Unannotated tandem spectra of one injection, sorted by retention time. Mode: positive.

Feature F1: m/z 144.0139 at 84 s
# Major
111.982 / 112.990
# Moderate
113.992 / 126.002 / 144.014
# Minor
70.947

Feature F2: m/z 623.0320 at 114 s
# Major
477.984 / 540.003 / 558.014 / 623.031
# Moderate
331.940 / 351.947 / 393.960 / 413.968 / 415.963 / 455.980 / 475.987 / 541.004
# Minor
289.926 / 457.976

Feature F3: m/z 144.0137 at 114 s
# Major
111.982 / 112.990 / 126.000 / 144.015
# Moderate
113.995 / 114.986

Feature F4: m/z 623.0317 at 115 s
# Major
477.984 / 540.003 / 558.014 / 623.032
# Moderate
331.939 / 351.947 / 393.961 / 413.968 / 415.964 / 455.982 / 457.978 / 475.988 / 541.006
# Minor
269.917 / 289.927 / 291.923 / 353.944 / 373.954 / 395.958 / 478.985

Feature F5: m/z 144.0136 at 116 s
# Major
111.981 / 112.990 / 126.000 / 144.013
# Moderate
96.969 / 113.977 / 113.994 / 114.988
# Minor
98.986

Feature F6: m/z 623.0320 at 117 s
# Major
477.984 / 540.003 / 558.014 / 623.032
# Moderate
289.926 / 331.940 / 351.947 / 353.943 / 393.961 / 413.968 / 415.964 / 455.981 / 475.987 / 541.005
# Minor
287.931 / 291.920 / 395.957 / 457.977 / 478.983 / 559.017

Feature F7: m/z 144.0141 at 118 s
# Major
111.983 / 112.990
# Moderate
113.994 / 114.984 / 126.001 / 144.014

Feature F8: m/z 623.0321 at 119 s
# Major
477.984 / 540.003 / 558.015 / 623.033
# Moderate
289.927 / 331.940 / 351.946 / 393.962 / 413.968 / 415.964 / 455.981 / 457.978 / 475.988 / 541.006
# Minor
290.910 / 329.944 / 353.945 / 478.985

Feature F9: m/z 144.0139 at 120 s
# Major
112.990
# Moderate
85.975 / 98.984 / 111.982 / 113.998 / 126.000 / 144.012
# Minor
80.004 / 127.006 / 127.998

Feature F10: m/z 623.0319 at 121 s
# Major
477.983 / 540.003 / 558.015 / 623.032
# Moderate
289.927 / 331.938 / 351.948 / 393.960 / 413.968 / 415.963 / 455.980 / 475.987 / 541.006
# Minor
287.931 / 291.922 / 353.943 / 395.956 / 457.977 / 478.981 / 559.016

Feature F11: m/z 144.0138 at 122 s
# Major
111.983 / 112.990 / 144.014
# Moderate
113.998 / 126.000 / 127.002
# Minor
96.965 / 98.983

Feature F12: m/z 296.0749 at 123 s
# Major
236.046 / 296.075
# Moderate
105.031 / 139.082 / 140.044 / 168.051 / 185.056 / 191.077 / 203.908 / 237.048 / 268.042
# Minor
161.063

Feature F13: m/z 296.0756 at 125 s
# Major
236.048 / 296.076
# Moderate
111.040 / 180.053 / 268.040
# Minor
209.062 / 228.081 / 237.050 / 254.063 / 268.082

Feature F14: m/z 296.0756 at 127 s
# Major
236.049 / 268.040 / 296.075
# Moderate
237.048 / 268.076
# Minor
159.092 / 165.022 / 168.049 / 169.052 / 179.077 / 200.044 / 201.048 / 208.049 / 230.920 / 254.059 / 254.893 / 269.076

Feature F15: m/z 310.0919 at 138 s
# Major
238.064 / 282.057 / 310.092
# Moderate
182.033 / 210.031 / 210.066 / 239.066

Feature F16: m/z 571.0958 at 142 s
# Major
301.057
# Moderate
292.997 / 302.060
# Minor
303.056

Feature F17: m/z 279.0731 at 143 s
# Major
92.006 / 108.004 / 124.050 / 155.979 / 204.018
# Moderate
95.018 / 110.020 / 122.034 / 186.005 / 213.089 / 279.074
# Minor
109.007 / 123.041 / 125.036 / 125.053

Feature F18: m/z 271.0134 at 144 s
# Major
92.006 / 108.004 / 155.980
# Moderate
93.009 / 110.020 / 115.989 / 238.064 / 241.045
# Minor
120.016 / 156.985 / 213.011

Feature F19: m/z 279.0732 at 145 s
# Major
92.006 / 108.004 / 124.050 / 155.979 / 204.019 / 213.091
# Moderate
95.017 / 109.006 / 110.021 / 122.036 / 123.042 / 125.052 / 186.007 / 205.020 / 279.076
# Minor
93.011 / 125.033 / 156.981 / 206.015

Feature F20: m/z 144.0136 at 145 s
# Major
111.982 / 112.990 / 126.001 / 144.013
# Moderate
80.005 / 113.993

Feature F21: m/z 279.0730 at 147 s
# Major
92.006 / 108.004 / 124.050 / 155.979 / 204.018
# Moderate
95.016 / 109.008 / 110.021 / 120.017 / 123.042 / 125.052 / 186.004 / 213.091 / 279.075
# Minor
122.037

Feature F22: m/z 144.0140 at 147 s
# Major
111.983 / 112.990
# Moderate
113.993 / 114.987 / 126.001 / 144.013

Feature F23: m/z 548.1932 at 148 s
# Major
238.065 / 270.094 / 548.197
# Moderate
239.068 / 271.097 / 516.167
# Minor
361.156 / 393.181 / 517.170

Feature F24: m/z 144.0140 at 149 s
# Major
111.981 / 112.990
# Moderate
96.966 / 98.984 / 113.994 / 114.985 / 126.000 / 144.014

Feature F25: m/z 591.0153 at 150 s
# Major
306.987 / 308.984
# Moderate
307.991
# Minor
285.003 / 324.996

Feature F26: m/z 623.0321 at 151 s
# Major
477.984 / 540.003 / 558.014 / 623.031
# Moderate
331.940 / 351.947 / 393.961 / 413.968 / 415.964 / 455.980 / 457.976 / 475.987 / 541.005
# Minor
289.926 / 353.943 / 478.982

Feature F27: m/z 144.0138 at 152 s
# Major
111.982 / 112.990 / 126.000 / 144.014
# Moderate
96.967 / 113.995 / 114.986
# Minor
71.953 / 80.002 / 138.984

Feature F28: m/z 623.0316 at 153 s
# Major
477.984 / 540.003 / 558.013 / 623.032
# Moderate
289.927 / 331.940 / 351.946 / 393.960 / 413.968 / 415.964 / 455.980 / 457.977 / 475.988 / 541.006
# Minor
287.931 / 353.943 / 478.984

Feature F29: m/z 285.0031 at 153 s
# Major
92.007 / 108.004 / 155.980
# Moderate
80.004 / 107.048 / 109.025 / 110.020 / 129.980 / 147.047 / 156.982
# Minor
120.017 / 131.977 / 135.079

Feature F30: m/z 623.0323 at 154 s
# Major
477.984 / 540.003 / 558.014 / 623.032
# Moderate
289.926 / 331.940 / 351.949 / 393.961 / 413.968 / 415.964 / 455.981 / 475.988 / 541.006
# Minor
353.944 / 395.958 / 457.979 / 478.986

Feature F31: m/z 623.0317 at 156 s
# Major
477.984 / 540.003 / 558.014 / 623.032
# Moderate
289.925 / 331.939 / 351.949 / 393.961 / 413.969 / 415.964 / 455.980 / 475.987 / 541.007
# Minor
353.945 / 373.953 / 457.975 / 478.980 / 559.018

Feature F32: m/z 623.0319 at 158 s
# Major
477.983 / 540.003 / 558.014 / 623.032
# Moderate
289.926 / 331.941 / 351.947 / 393.961 / 413.967 / 415.962 / 455.979 / 475.988 / 541.003
# Minor
287.928 / 291.921 / 333.934 / 353.942 / 373.953 / 457.977 / 478.981 / 559.017

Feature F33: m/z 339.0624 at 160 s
# Major
120.006 / 148.017 / 154.028 / 155.036 / 156.044 / 339.061
# Moderate
86.983 / 92.007 / 92.989 / 103.035 / 108.003 / 109.995 / 123.041 / 125.019 / 126.029 / 133.069 / 136.003 / 138.022 / 139.004 / 151.041 / 183.978 / 197.102 / 201.026 / 214.016 / 261.174 / 263.101 / 273.083

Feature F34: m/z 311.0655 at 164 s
# Major
108.004 / 155.979 / 156.045
# Moderate
92.006 / 154.029 / 155.036 / 157.048 / 173.029 / 217.999 / 245.082 / 311.065
# Minor
141.019 / 230.057

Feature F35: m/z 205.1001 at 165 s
# Major
190.051 / 202.051 / 203.059
# Moderate
155.027 / 165.040 / 179.050 / 189.046
# Minor
178.050

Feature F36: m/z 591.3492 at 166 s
# Major
278.172
# Moderate
233.110 / 279.176

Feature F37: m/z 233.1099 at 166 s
# Major
91.011 / 105.029 / 117.031 / 178.048 / 191.059 / 203.060 / 204.068 / 205.077 / 217.077 / 218.085 / 233.110
# Moderate
103.013 / 115.015 / 128.025 / 129.033 / 141.036 / 154.044 / 155.029 / 155.054 / 179.055 / 190.050 / 192.064 / 193.073 / 202.052 / 206.080 / 215.062 / 216.069 / 219.089
# Minor
79.008 / 153.038 / 189.043

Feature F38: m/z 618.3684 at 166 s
# Major
278.173
# Moderate
233.110 / 279.175 / 475.987 / 477.985 / 540.003 / 558.015
# Minor
393.961 / 455.981

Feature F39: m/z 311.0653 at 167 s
# Major
108.005 / 155.979 / 156.045
# Moderate
92.006 / 127.014 / 141.019 / 154.029 / 173.030 / 217.998 / 230.055 / 236.012 / 245.081 / 311.066
# Minor
109.008 / 110.020

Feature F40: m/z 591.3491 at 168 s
# Major
278.173
# Moderate
233.111 / 279.176
# Minor
91.010

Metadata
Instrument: impact HD
Study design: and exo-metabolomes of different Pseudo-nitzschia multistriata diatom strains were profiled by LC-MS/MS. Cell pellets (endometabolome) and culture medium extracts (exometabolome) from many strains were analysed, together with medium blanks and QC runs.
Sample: run type: pooled QC
Project: Pseudo-nitzschia multistriata
MassIVE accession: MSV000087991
